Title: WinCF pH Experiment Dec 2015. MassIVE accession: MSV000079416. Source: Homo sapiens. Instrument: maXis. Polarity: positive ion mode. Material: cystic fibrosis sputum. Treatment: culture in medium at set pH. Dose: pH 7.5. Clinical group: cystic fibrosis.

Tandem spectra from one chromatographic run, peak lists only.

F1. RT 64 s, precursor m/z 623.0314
msms <- data.frame(mz = c(539.998, 558.019, 152.054, 220.051, 312.887, 248.970, 267.938, 396.188, 334.962, 477.977, 164.912, 390.141, 409.124, 337.964, 357.178, 621.352, 511.418, 558.856, 174.041, 378.942, 415.963, 406.827, 507.317, 217.071, 183.104, 332.990, 505.143, 610.149),
  intensity = c(1.00, 0.67, 0.52, 0.52, 0.50, 0.48, 0.48, 0.48, 0.47, 0.46, 0.45, 0.45, 0.42, 0.41, 0.40, 0.40, 0.39, 0.39, 0.38, 0.37, 0.37, 0.37, 0.37, 0.36, 0.35, 0.35, 0.34, 0.33))

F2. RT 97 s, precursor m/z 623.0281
msms <- data.frame(mz = c(623.033, 477.992, 540.008, 188.082, 456.069, 226.972, 386.123, 363.166, 212.053, 393.971, 541.013, 284.113, 490.009, 352.990, 416.727, 442.911, 488.417, 413.972, 479.013, 341.011, 476.011, 227.077, 558.007, 606.829, 244.128, 337.010, 478.974, 186.960),
  intensity = c(1.00, 0.68, 0.66, 0.36, 0.36, 0.35, 0.35, 0.32, 0.29, 0.28, 0.28, 0.27, 0.27, 0.26, 0.26, 0.26, 0.26, 0.26, 0.25, 0.24, 0.24, 0.23, 0.23, 0.23, 0.22, 0.22, 0.22, 0.21))

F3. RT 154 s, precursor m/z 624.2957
msms <- data.frame(mz = c(622.030, 478.002, 136.057, 309.317, 204.085, 183.077, 622.234, 138.059, 140.035, 174.049, 211.113, 112.046, 441.038, 126.053, 228.097, 457.990, 514.280, 463.092, 540.007, 454.228, 161.062, 472.945, 561.156, 446.961, 606.295, 387.092, 484.178, 351.091),
  intensity = c(1.00, 0.15, 0.14, 0.11, 0.11, 0.11, 0.11, 0.10, 0.10, 0.10, 0.10, 0.09, 0.09, 0.09, 0.09, 0.09, 0.09, 0.09, 0.09, 0.09, 0.08, 0.08, 0.08, 0.08, 0.08, 0.08, 0.08, 0.07))

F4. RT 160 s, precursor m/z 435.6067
msms <- data.frame(mz = c(136.061, 216.091, 115.085, 242.114, 184.114, 199.069, 116.072, 275.154, 244.141, 112.050, 325.150, 117.068, 289.073, 121.013, 250.075, 343.095, 196.107, 333.966, 215.145, 153.063, 344.684, 169.091, 408.039, 290.041, 369.126, 119.036, 130.079, 197.077),
  intensity = c(1.00, 0.48, 0.30, 0.29, 0.27, 0.23, 0.22, 0.22, 0.21, 0.20, 0.20, 0.20, 0.20, 0.20, 0.19, 0.19, 0.19, 0.19, 0.19, 0.18, 0.18, 0.17, 0.17, 0.17, 0.17, 0.17, 0.17, 0.17))

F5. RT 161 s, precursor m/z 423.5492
msms <- data.frame(mz = c(189.084, 112.050, 152.053, 101.069, 421.231, 129.066, 130.102, 181.095, 216.083, 217.079, 99.011, 349.191, 374.678, 326.657, 296.112, 167.115, 215.116, 102.078, 343.163, 412.206, 305.115, 343.681, 171.081, 278.084, 130.054, 247.041, 318.169, 338.099),
  intensity = c(1.00, 0.50, 0.41, 0.39, 0.30, 0.27, 0.27, 0.26, 0.23, 0.20, 0.19, 0.18, 0.18, 0.17, 0.17, 0.16, 0.16, 0.16, 0.16, 0.16, 0.16, 0.15, 0.15, 0.15, 0.15, 0.15, 0.15, 0.15))

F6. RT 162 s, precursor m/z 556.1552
msms <- data.frame(mz = c(136.062, 520.208, 112.049, 170.044, 175.086, 185.050, 443.246, 306.147, 143.119, 341.162, 130.107, 335.177, 412.215, 109.023, 137.858, 463.016, 547.313, 98.010, 170.091, 304.109, 452.230, 296.088, 316.141, 278.153, 137.045, 225.089, 400.397, 131.936),
  intensity = c(1.00, 0.21, 0.21, 0.16, 0.15, 0.15, 0.14, 0.14, 0.14, 0.14, 0.13, 0.13, 0.13, 0.13, 0.13, 0.13, 0.13, 0.12, 0.12, 0.12, 0.12, 0.12, 0.12, 0.12, 0.12, 0.12, 0.12, 0.11))

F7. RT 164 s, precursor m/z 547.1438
msms <- data.frame(mz = c(225.085, 127.048, 286.144, 136.057, 115.053, 207.070, 226.088, 380.123, 129.102, 161.058, 156.078, 99.040, 274.014, 403.187, 138.054, 189.084, 112.049, 213.094, 135.055, 186.100, 352.150, 118.064, 204.065, 187.080, 518.238, 216.079, 108.044, 128.051),
  intensity = c(1.00, 0.52, 0.19, 0.17, 0.16, 0.15, 0.15, 0.15, 0.15, 0.14, 0.14, 0.13, 0.13, 0.13, 0.13, 0.12, 0.12, 0.12, 0.11, 0.11, 0.11, 0.11, 0.11, 0.11, 0.11, 0.10, 0.10, 0.10))

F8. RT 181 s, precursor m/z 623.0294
msms <- data.frame(mz = c(245.935, 244.138, 489.050, 228.172, 623.032, 415.976, 481.217, 268.126, 171.075, 602.591, 128.067, 240.175, 271.251, 331.204, 344.135, 399.090, 138.058, 169.045, 187.110, 396.188, 239.150, 601.275, 183.142, 536.135, 539.994, 145.051, 465.333, 189.089),
  intensity = c(1.00, 0.95, 0.90, 0.81, 0.81, 0.79, 0.79, 0.77, 0.73, 0.73, 0.71, 0.70, 0.68, 0.68, 0.65, 0.65, 0.63, 0.63, 0.62, 0.62, 0.61, 0.61, 0.60, 0.60, 0.60, 0.58, 0.58, 0.57))

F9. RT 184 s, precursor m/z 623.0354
msms <- data.frame(mz = c(540.006, 623.029, 558.014, 355.074, 597.152, 209.079, 143.114, 112.053, 541.649, 152.059, 216.089, 289.936, 223.101, 344.969, 422.068, 136.087, 113.047, 171.075, 156.078, 366.085, 413.971, 454.241, 306.011, 365.142, 408.212, 498.219, 242.092, 227.098),
  intensity = c(1.00, 0.87, 0.51, 0.46, 0.43, 0.43, 0.42, 0.42, 0.42, 0.40, 0.39, 0.39, 0.37, 0.37, 0.37, 0.37, 0.36, 0.36, 0.35, 0.35, 0.34, 0.34, 0.33, 0.33, 0.33, 0.32, 0.32, 0.31))

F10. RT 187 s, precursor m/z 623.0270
msms <- data.frame(mz = c(623.027, 540.007, 177.099, 377.121, 401.066, 269.185, 477.992, 511.072, 314.203, 542.714, 241.085, 611.117, 324.129, 152.054, 216.090, 428.188, 567.129, 280.908, 541.015, 505.282, 171.077, 183.139, 416.959, 524.998, 395.021, 305.160, 341.106, 398.062),
  intensity = c(1.00, 0.53, 0.43, 0.41, 0.40, 0.39, 0.38, 0.36, 0.34, 0.34, 0.33, 0.33, 0.32, 0.31, 0.31, 0.31, 0.31, 0.29, 0.29, 0.28, 0.27, 0.27, 0.27, 0.27, 0.27, 0.26, 0.26, 0.26))

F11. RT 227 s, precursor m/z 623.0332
msms <- data.frame(mz = c(623.039, 126.059, 192.072, 266.148, 492.119, 621.322, 173.094, 451.187, 588.778, 233.166, 118.086, 255.108, 430.738, 442.284, 563.046, 249.083, 197.125, 200.131, 205.094, 186.067, 448.851, 562.957, 458.228, 511.252, 373.194, 506.874, 598.173, 152.051),
  intensity = c(1.00, 0.84, 0.64, 0.53, 0.47, 0.46, 0.45, 0.45, 0.45, 0.44, 0.42, 0.42, 0.42, 0.42, 0.42, 0.40, 0.38, 0.38, 0.38, 0.37, 0.37, 0.37, 0.36, 0.36, 0.36, 0.36, 0.36, 0.35))

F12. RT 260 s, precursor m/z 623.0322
msms <- data.frame(mz = c(268.123, 558.022, 136.074, 540.002, 432.171, 102.058, 187.067, 319.852, 416.196, 503.077, 616.723, 189.131, 621.105, 184.072, 195.085, 221.126, 233.066, 350.884, 429.213, 286.151, 319.135, 413.204, 138.047, 457.200, 537.724, 132.096, 216.085, 333.034),
  intensity = c(1.00, 0.86, 0.84, 0.81, 0.79, 0.75, 0.75, 0.75, 0.73, 0.73, 0.73, 0.72, 0.72, 0.71, 0.71, 0.71, 0.71, 0.71, 0.71, 0.70, 0.70, 0.70, 0.66, 0.66, 0.65, 0.64, 0.64, 0.64))
